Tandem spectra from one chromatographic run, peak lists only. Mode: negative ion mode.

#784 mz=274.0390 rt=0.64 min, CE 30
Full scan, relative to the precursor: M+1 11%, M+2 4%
strong (>30%): 274.0392
weak (<5%): 59.0136 59.9887

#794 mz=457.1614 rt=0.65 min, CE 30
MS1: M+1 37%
strong (>30%): 136.0403
medium (5-30%): 59.0139 61.9884

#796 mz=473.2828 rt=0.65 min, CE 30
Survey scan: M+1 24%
strong (>30%): 59.0138 473.2831
weak (<5%): 61.9886 80.0958 87.0091

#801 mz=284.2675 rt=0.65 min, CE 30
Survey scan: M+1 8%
strong (>30%): 59.0138 284.2674
medium (5-30%): 77.4926 80.7563 86.8426 91.7818 97.1707 123.6848

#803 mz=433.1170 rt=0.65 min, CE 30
strong (>30%): 59.0140 59.8944 61.9883 284.9757

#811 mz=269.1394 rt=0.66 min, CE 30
strong (>30%): 72.9932 269.1421

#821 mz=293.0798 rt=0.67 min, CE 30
strong (>30%): 59.0139 61.9882 96.9598 121.1129

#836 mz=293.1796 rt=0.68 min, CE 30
strong (>30%): 293.1787
medium (5-30%): 57.9878 61.9883 105.9343 119.9464 193.1608 214.8866 249.1881

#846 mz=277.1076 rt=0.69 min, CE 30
strong (>30%): 59.0139 61.9886 97.0292 135.0816 137.0646 205.1611 233.1549 277.1108

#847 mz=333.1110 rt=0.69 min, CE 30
strong (>30%): 59.0139 61.9884
medium (5-30%): 65.2903 84.4011 84.6270 85.2879 211.4989

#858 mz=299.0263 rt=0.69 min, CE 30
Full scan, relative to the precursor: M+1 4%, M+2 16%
strong (>30%): 59.0139 61.9881 99.0084 283.9956

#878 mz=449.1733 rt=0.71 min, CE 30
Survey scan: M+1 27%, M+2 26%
strong (>30%): 59.0139 61.9885 218.1203 315.9020

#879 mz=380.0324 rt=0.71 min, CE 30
strong (>30%): 61.9882
medium (5-30%): 59.0140 76.0169 81.7165 89.4716 131.3972

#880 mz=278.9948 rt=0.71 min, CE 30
strong (>30%): 59.0137 62.0412 72.0934 94.9384 115.0405 201.0133 221.0842

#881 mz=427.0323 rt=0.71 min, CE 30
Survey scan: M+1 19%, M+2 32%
strong (>30%): 61.9885 299.0268
medium (5-30%): 112.9860 250.8402 313.1621 357.0164 373.0427

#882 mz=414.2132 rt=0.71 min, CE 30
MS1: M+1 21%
strong (>30%): 99.0086
medium (5-30%): 50.7469 62.7353 78.2862 154.4243 173.0072 211.2530 277.3573 358.6442

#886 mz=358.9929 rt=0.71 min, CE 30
strong (>30%): 59.0138 61.9884 358.9928
medium (5-30%): 73.0524 101.9545 112.9853 219.2494 342.9623

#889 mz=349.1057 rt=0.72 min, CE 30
strong (>30%): 59.0138 61.9884 97.8551 141.8902 260.0890

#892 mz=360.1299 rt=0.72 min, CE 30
strong (>30%): 59.0139 61.9884
medium (5-30%): 96.1000 101.9981

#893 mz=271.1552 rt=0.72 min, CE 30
strong (>30%): 59.0138 87.0089 271.1575
medium (5-30%): 261.1591

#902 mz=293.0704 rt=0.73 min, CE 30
strong (>30%): 293.0698
medium (5-30%): 53.8930 53.9373 59.0139 173.9998 236.1072

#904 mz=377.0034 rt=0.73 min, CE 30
strong (>30%): 59.0139 61.9882 85.0734 284.9745 358.9926
medium (5-30%): 89.8986 94.8645

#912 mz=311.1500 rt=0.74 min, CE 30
strong (>30%): 59.0139 121.0294 293.0721

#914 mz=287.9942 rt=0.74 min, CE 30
strong (>30%): 59.0138
medium (5-30%): 243.8079 269.9957

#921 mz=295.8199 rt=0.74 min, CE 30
strong (>30%): 59.0139 134.0464
medium (5-30%): 60.9906 144.1413 183.8319 207.0707 213.1488 258.3250

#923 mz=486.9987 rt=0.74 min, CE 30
strong (>30%): 59.0139 91.9160 257.9755 270.1379

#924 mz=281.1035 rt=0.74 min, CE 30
strong (>30%): 116.9726

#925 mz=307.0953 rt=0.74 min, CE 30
strong (>30%): 59.0138 225.0070
medium (5-30%): 50.1765 53.2556 54.4040 60.7943 63.5587 74.7219 76.2684 79.2195 90.5492 120.4927 252.6334 254.8643

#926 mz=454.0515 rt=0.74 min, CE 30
strong (>30%): 61.9883 96.9883 102.1140 127.0028 141.0188 219.8087

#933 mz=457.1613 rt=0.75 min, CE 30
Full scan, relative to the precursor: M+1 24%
strong (>30%): 136.0403
medium (5-30%): 59.0138 84.0300 229.8867

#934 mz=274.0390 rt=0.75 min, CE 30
strong (>30%): 59.0139 274.0395
medium (5-30%): 54.0586 56.0157

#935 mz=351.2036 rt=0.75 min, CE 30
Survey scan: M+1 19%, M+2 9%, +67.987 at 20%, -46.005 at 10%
strong (>30%): 351.2037
medium (5-30%): 59.0139 307.1963
weak (<5%): 74.0733 141.1870 250.7551

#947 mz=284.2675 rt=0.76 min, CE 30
strong (>30%): 59.0138 284.2678
medium (5-30%): 69.0194 90.9805 105.8670 149.9334

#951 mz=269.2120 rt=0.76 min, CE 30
strong (>30%): 59.0139 269.2129

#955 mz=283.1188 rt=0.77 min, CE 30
strong (>30%): 59.0139 201.0258
medium (5-30%): 114.1075 239.1641

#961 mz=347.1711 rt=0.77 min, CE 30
strong (>30%): 59.0138
medium (5-30%): 111.0941 265.1485 338.1588

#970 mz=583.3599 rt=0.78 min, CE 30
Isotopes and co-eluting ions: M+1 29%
strong (>30%): 99.0086

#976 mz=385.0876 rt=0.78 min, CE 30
strong (>30%): 59.0137 221.0821
medium (5-30%): 59.4238 88.3346 97.4387 110.5632 141.1185

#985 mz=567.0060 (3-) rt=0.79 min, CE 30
strong (>30%): 221.0825 424.3945 455.8521 515.0172 566.9979 1064.0026 1288.8258

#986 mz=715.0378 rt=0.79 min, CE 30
strong (>30%): 76.4685 84.3807 123.4213 148.4570 203.4740 219.7982 264.5608

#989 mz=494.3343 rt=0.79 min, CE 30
strong (>30%): 494.3379
medium (5-30%): 61.9885 107.0646 202.1754

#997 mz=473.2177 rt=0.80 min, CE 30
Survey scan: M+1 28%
strong (>30%): 59.0139

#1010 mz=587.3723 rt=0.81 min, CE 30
strong (>30%): 63.9378 83.0331 107.9046 155.0571 468.5746 531.9666

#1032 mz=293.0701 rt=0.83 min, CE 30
strong (>30%): 293.0706
medium (5-30%): 59.0139 99.0334 193.1603 221.1548 236.1064
weak (<5%): 132.9959

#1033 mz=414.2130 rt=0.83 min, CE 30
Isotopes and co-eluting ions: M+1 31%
strong (>30%): 99.0085
medium (5-30%): 59.0138 86.7001 107.7489 125.0467

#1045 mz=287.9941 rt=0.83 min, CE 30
strong (>30%): 59.0138
medium (5-30%): 141.0296 160.9433

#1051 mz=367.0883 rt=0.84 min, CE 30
strong (>30%): 59.0140 367.0891
medium (5-30%): 52.4055 67.2386 90.5346 140.3106 272.4935 304.1414

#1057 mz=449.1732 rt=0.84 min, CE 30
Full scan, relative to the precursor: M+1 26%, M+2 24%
strong (>30%): 61.9883 127.1547 145.0505 207.1557

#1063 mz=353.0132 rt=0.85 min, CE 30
strong (>30%): 59.0138 299.0277
medium (5-30%): 102.0357 136.8911 215.2080 230.8457

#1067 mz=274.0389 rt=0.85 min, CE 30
strong (>30%): 274.0394
medium (5-30%): 59.0138
weak (<5%): 216.1606

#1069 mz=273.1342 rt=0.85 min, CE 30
strong (>30%): 59.0138 87.0090 213.0773 273.1361
medium (5-30%): 200.8042

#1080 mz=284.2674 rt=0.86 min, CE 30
strong (>30%): 59.0138 284.2682
medium (5-30%): 202.8257 225.0074

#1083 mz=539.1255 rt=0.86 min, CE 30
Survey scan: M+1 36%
strong (>30%): 59.0142 61.9884 221.0828 225.0070 287.1720 299.0278 311.8449 451.8484

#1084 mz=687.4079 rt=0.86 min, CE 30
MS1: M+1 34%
strong (>30%): 84.6587 127.4602 138.3387 142.1288 281.4973 290.5303

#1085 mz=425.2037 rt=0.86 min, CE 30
strong (>30%): 59.0141 112.9861 184.0687 425.2079

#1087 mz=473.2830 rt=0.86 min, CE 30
strong (>30%): 59.0139
weak (<5%): 473.2821

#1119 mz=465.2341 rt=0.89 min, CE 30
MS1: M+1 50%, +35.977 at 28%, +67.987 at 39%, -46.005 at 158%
strong (>30%): 465.2369
medium (5-30%): 59.0139 61.9883 87.0088 165.1767 415.0522

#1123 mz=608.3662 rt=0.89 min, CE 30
strong (>30%): 608.3671
medium (5-30%): 101.1248 146.8513 219.9590

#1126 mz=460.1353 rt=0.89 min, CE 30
strong (>30%): 59.0138 61.9884
medium (5-30%): 87.0090 195.2029

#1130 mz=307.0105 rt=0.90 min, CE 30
strong (>30%): 59.0139 94.0907 225.0083
medium (5-30%): 78.1038 105.1000

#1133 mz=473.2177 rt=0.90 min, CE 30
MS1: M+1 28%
strong (>30%): 59.0139

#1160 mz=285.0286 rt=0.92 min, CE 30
strong (>30%): 59.0138
medium (5-30%): 225.0087
weak (<5%): 157.8690 267.1929

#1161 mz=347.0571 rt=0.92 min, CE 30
strong (>30%): 59.0139
medium (5-30%): 55.0840 130.1253 265.1483 293.0729

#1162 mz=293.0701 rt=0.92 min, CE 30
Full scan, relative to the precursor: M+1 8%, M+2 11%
strong (>30%): 59.0140 217.0736 235.0823
medium (5-30%): 93.9686 145.8210 154.8367 211.0831 219.8676

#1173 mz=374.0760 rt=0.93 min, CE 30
strong (>30%): 61.9883 358.0144
medium (5-30%): 59.0139 225.0093 226.0079 359.0157
weak (<5%): 134.0929

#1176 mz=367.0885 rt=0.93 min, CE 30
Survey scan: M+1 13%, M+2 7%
strong (>30%): 367.0891
medium (5-30%): 52.9244 59.0140 129.9216 146.0133 262.8287 351.0573

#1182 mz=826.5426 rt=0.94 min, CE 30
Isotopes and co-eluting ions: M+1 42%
strong (>30%): 86.9057 132.9020 377.0702 425.4265

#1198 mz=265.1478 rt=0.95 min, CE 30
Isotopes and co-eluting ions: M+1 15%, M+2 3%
strong (>30%): 265.1478
medium (5-30%): 96.9600

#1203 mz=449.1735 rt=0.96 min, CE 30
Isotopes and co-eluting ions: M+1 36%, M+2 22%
strong (>30%): 59.0138 61.9885 87.0086 91.1098

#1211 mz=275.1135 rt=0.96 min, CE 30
strong (>30%): 59.0139
medium (5-30%): 53.9553 83.6551 83.7852 255.3939

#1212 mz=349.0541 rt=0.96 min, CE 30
strong (>30%): 59.0139
medium (5-30%): 50.1085 60.4411 292.5630

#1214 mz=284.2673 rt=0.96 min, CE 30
strong (>30%): 59.0138 284.2677
medium (5-30%): 149.9291 198.9224 225.0092 242.0587

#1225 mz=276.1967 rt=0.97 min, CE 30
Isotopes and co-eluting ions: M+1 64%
strong (>30%): 146.9978 192.0786 205.1599 233.1559 276.1977

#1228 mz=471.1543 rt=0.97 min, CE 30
strong (>30%): 59.0138 87.0088 97.0665 112.9862 159.0664
medium (5-30%): 88.0241 158.9752

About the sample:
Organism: Caenorhabditis elegans
Acquired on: Thermo Orbitrap ID-X Tribrid
Sample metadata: time: day 1 adult; method: negative mode lipidomics, C18; material: whole worms (day 1 adults); genotype: osm-8(dr170) mutant; medium: NGM plates with OP50, 51 mM NaCl; chromatography: Reversed phase; Thermo Accucore Vanquish C18+ UHPLC (100 x 2.1mm, 1.5um)
Study: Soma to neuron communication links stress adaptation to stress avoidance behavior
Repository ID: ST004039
